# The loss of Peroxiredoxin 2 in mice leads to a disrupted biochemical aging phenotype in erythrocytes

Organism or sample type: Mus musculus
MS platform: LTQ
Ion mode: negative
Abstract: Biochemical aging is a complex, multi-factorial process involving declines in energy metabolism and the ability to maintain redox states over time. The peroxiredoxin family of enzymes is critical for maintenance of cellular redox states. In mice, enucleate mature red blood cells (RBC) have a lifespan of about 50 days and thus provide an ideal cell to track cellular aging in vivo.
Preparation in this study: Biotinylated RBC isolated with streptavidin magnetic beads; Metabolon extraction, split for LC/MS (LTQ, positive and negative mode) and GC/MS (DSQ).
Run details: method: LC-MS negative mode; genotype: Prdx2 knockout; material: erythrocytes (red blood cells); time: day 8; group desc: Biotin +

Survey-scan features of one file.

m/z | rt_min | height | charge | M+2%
374.8 | 4.81 | 2.0e3 | - | -
446.4 | 4.81 | 1.3e3 | - | -
536.2 | 4.81 | 9.5e2 | - | -
106.0 | 4.82 | 9.9e3 | - | -
379.9 | 4.82 | 5.8e3 | 1 | -
443.7 | 4.82 | 2.6e3 | - | -
442.8 | 4.82 | 2.1e3 | - | -
396.2 | 4.82 | 2.0e3 | - | -
384.3 | 4.82 | 1.4e3 | - | -
404.0 | 4.82 | 1.4e3 | - | -
324.6 | 4.82 | 1.3e3 | - | -
438.0 | 4.82 | 1.2e3 | - | -
490.5 | 4.82 | 1.1e3 | - | -
612.3 | 4.82 | 1.0e3 | - | -
794.2 | 4.82 | 9.3e2 | - | -
441.6 | 4.83 | 3.7e3 | - | -
442.5 | 4.83 | 2.1e3 | - | -
415.4 | 4.83 | 1.8e3 | - | -
469.6 | 4.83 | 1.4e3 | - | -
476.8 | 4.83 | 1.4e3 | - | -
449.9 | 4.83 | 1.2e3 | - | -
432.4 | 4.83 | 1.2e3 | - | -
701.9 | 4.83 | 9.9e2 | - | -
334.6 | 4.83 | 7.6e3 | - | -
372.7 | 4.83 | 2.2e3 | - | -
350.4 | 4.83 | 2.1e3 | - | -
484.5 | 4.83 | 1.9e3 | 1 | -
358.1 | 4.83 | 1.7e3 | - | -
597.0 | 4.83 | 1.3e3 | - | -
502.7 | 4.83 | 1.3e3 | - | -
595.9 | 4.83 | 1.3e3 | - | -
606.3 | 4.83 | 1.2e3 | - | -
438.8 | 4.83 | 1.1e3 | - | -
504.8 | 4.83 | 1.0e3 | - | -
511.3 | 4.83 | 9.3e2 | - | -
525.8 | 4.83 | 9.0e2 | - | -
264.4 | 4.84 | 3.0e3 | - | -
223.1 | 4.84 | 2.4e3 | - | -
416.5 | 4.84 | 1.9e3 | - | -
156.2 | 4.84 | 1.6e3 | - | -
